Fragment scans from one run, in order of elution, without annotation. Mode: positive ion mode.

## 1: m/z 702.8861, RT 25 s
strong (>30%): 702.887 538.880 292.875 276.900 522.910 300.946 440.906
medium (5-30%): 136.939 316.919 218.943 456.879 112.896 604.779 234.916 284.971 332.894 620.883 506.791 310.847 464.948 643.194 480.924 260.928 562.935 604.911 308.851 382.951 522.738 294.871 268.831 448.811 530.824 318.918 398.926 496.898 506.937

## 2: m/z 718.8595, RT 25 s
strong (>30%): 718.865 292.875 538.884 456.883 554.856 276.900
medium (5-30%): 300.947 316.919 620.885 440.909 136.939 562.925 218.941 112.896 480.927 522.911 636.862 234.917 578.905 472.856 464.954 398.920 332.894 374.881 284.974 382.946 496.901
weak (<5%): 318.914 659.169 414.899 390.853 308.849 268.829 260.929 464.783 580.898

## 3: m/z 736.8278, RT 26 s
strong (>30%): 736.834 294.872 556.855
medium (5-30%): 638.860 458.875 474.853 292.875 572.829 540.882 316.919 218.942 392.907 456.882 300.947 136.940 278.899 114.893 480.920 376.936 276.903 398.924 234.915 318.918 578.897 294.930 112.895
weak (<5%): 580.897 538.877 654.826 392.845 302.945 310.847 472.846 376.874 556.904 464.951

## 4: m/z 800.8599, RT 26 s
strong (>30%): 800.860 292.874
medium (5-30%): 538.883 620.885 636.861 456.882 316.919 276.902 702.890 440.905 300.945 522.907 480.925 464.954 218.943 472.854 136.939 332.894 718.865 562.932 234.916 496.895 578.903 681.125 604.769 644.923 112.896 604.898 284.973
weak (<5%): 554.862 554.844 414.898 382.949 318.920 506.801 546.948

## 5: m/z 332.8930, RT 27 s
strong (>30%): 136.940 234.917
medium (5-30%): 332.894

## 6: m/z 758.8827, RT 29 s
strong (>30%): 758.878 578.898 316.919 480.924
medium (5-30%): 660.905 300.946 562.929 496.900 218.942 398.923 594.874 234.916 136.939 464.951 414.894 332.895 382.950
weak (<5%): 284.972 676.880 512.868 698.839 728.766 202.970

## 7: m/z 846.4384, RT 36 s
strong (>30%): 415.209 432.235
medium (5-30%): 846.436 119.086 281.138
weak (<5%): 135.080 295.117 397.201

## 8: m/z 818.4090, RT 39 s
strong (>30%): 415.209 432.237
medium (5-30%): 387.179 818.401 119.085 404.206
weak (<5%): 281.137 135.081 267.120

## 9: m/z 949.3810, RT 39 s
strong (>30%): 453.165
medium (5-30%): 535.163 949.382 437.189 889.356
weak (<5%): 475.150 535.138 889.321 867.365

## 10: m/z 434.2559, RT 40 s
strong (>30%): 417.215 119.085 120.088
medium (5-30%): 135.080 136.083 121.092 283.143 282.140 137.086
weak (<5%): 107.085 416.214 281.136 129.054 108.088 399.205

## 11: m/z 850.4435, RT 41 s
strong (>30%): 417.216 416.212 850.452 418.218 434.242 433.239 435.246 419.222 415.209
medium (5-30%): 432.236 119.085 436.250 120.089 437.191 282.141 281.139 453.161 135.078 454.177 435.159
weak (<5%): 284.150 438.197 283.140 296.117 436.275

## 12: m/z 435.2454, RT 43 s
strong (>30%): 418.217
medium (5-30%): 119.085 120.089 435.247 136.083 135.080 121.092
weak (<5%): 137.086 283.145 284.146 417.216

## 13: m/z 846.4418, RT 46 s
strong (>30%): 415.209 432.236
medium (5-30%): 846.435 119.086 281.138
weak (<5%): 135.081

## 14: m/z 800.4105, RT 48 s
strong (>30%): 415.210 369.181 432.236
medium (5-30%): 386.209 800.410 119.085 313.119 281.137
weak (<5%): 135.080

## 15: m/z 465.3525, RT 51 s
strong (>30%): 448.210
medium (5-30%): 465.359 354.190 429.333 447.346 165.030 401.338
weak (<5%): 447.208 298.128 405.207 392.145 420.992 197.134 353.185 193.125 391.151 59.063 361.245 166.034

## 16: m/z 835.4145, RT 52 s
strong (>30%): 421.215 437.192 835.409
weak (<5%): 420.190 453.166 287.146

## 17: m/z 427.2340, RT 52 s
strong (>30%): 427.235 59.063
medium (5-30%): 410.317
weak (<5%): 284.174 391.308 391.323 344.993 283.186

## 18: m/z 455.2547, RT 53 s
strong (>30%): 455.251 59.062
weak (<5%): 453.730 438.357

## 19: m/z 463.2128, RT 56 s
strong (>30%): 463.211
medium (5-30%): 59.063 381.112 422.170
weak (<5%): 403.143 445.331 119.083 365.139 342.016 359.193 430.087 430.108 380.950 310.177 280.924 120.090 403.117 399.329

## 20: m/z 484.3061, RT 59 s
strong (>30%): 484.303 467.371 88.113 431.350 449.361 403.355 413.340
medium (5-30%): 389.341 327.202 421.367
weak (<5%): 385.346 395.330 291.234 333.275 279.232 371.326 319.267 133.087 317.244 387.322 273.261 175.147 263.200 337.235 177.112 289.223 405.374 482.755 301.254 265.215 367.328 305.214 277.215 205.155 355.242 305.251

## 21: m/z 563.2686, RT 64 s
strong (>30%): 563.267
medium (5-30%): 59.062 503.305
weak (<5%): 527.403 521.320 546.239 521.296

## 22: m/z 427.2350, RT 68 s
strong (>30%): 427.234 59.063
weak (<5%): 89.117 344.982 59.086

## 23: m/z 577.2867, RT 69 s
strong (>30%): 577.289
medium (5-30%): 419.184 59.062 560.393 419.168
weak (<5%): 165.091 560.369 317.208 559.389 515.361 281.160 495.201 435.155 133.083 374.950 178.119 299.198 517.293 495.171 456.941 457.261 278.231 277.212 175.113

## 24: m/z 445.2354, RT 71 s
strong (>30%): 445.229 428.309
medium (5-30%): 59.063 316.190 428.291 315.181 427.304 165.091 166.091 428.323
weak (<5%): 274.049 427.265 410.238 296.987 265.149 235.118 203.175 428.206 428.224 396.253 147.079 301.130 277.212 121.062 102.128 57.075 121.096 428.266 408.807

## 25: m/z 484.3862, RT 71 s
strong (>30%): 484.385 467.367 449.359 431.352
medium (5-30%): 88.112 403.356 413.344 327.197 421.369 389.342 133.086 177.111 395.330 229.219 89.061
weak (<5%): 279.229 263.235 425.106 135.114 261.224 273.244 355.238 321.286 319.229 215.177 319.275 221.135 379.302 245.224 301.250 119.090 423.334 277.220 88.076 385.330

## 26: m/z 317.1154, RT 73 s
strong (>30%): 256.963 317.115 282.250
medium (5-30%): 274.973 300.256 264.251 98.977 196.956 81.068 257.968 281.250 258.249 300.231
weak (<5%): 95.083 246.231

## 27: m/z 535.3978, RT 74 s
strong (>30%): 535.391
medium (5-30%): 339.248 414.948 500.380 256.966 518.384
weak (<5%): 414.971 517.385 418.324 219.133 338.182 184.077 482.368 446.341 402.304

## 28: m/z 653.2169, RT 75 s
strong (>30%): 653.211
medium (5-30%): 59.062 593.290 532.914
weak (<5%): 593.339 591.242 594.252 609.203 533.244 636.355 636.376 256.966 533.936

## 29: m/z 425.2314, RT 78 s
strong (>30%): 133.065 291.159
medium (5-30%): 233.116 425.235 408.341 135.079 141.090 372.301 319.173 177.129 99.043 86.034 365.226 119.088 227.184
weak (<5%): 133.086 172.983 260.976 59.064 390.324 390.299 249.102 184.120 159.116 129.050 222.907 408.176 362.945 89.058 337.175 85.030 249.116

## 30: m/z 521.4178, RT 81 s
strong (>30%): 184.073 503.332
medium (5-30%): 185.076 104.108 125.000
weak (<5%): 105.111 519.683 338.279 86.098 444.259 258.112

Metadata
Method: positive mode
Run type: pooled QC
Project: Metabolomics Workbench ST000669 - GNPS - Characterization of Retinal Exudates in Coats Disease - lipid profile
